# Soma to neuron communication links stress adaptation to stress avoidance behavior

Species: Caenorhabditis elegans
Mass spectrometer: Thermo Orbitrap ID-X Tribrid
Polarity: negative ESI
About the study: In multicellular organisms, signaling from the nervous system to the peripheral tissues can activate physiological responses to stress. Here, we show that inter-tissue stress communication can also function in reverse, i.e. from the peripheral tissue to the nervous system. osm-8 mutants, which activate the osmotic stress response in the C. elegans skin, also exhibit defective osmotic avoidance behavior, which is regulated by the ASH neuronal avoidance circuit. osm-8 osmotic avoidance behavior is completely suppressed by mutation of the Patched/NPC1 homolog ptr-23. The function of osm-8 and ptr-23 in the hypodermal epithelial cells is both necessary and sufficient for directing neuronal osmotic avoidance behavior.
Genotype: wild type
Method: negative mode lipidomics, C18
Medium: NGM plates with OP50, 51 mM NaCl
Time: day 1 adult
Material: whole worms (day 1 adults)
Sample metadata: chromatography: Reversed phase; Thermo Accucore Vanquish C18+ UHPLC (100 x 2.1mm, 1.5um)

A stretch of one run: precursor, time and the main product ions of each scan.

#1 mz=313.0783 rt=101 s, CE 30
59.014;621
76.931;109
91.022;999
143.071;176

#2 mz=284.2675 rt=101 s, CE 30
51.157;85
56.595;91
81.549;102
84.358;90
87.009;112
146.499;93
284.268;999

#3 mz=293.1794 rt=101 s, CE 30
59.014;239
116.974;110
233.105;105
293.179;999

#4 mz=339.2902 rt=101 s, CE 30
339.146;130
339.202;143
339.250;104
339.292;999

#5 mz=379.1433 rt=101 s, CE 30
59.014;849
97.066;618
112.026;631
117.932;591
146.152;643
263.029;682
279.831;632
361.135;999

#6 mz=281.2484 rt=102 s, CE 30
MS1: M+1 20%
281.140;7
281.180;8
281.248;999
281.331;8

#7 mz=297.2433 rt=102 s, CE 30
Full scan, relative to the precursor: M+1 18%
158.129;50
297.243;999

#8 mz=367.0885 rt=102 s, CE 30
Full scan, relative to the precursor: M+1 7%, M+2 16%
59.014;73
188.044;64
351.059;140
367.089;999

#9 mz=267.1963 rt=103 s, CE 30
114.072;385
260.713;464
267.196;999

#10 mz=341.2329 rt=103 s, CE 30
59.014;708
99.046;597
205.986;450
216.074;501
278.264;521
341.231;999

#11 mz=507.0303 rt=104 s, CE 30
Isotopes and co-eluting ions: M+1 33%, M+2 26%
61.988;99
284.974;999
285.014;49
374.962;48

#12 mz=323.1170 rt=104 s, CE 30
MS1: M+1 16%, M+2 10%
59.014;98
99.550;77
115.904;81
150.989;999
252.599;85
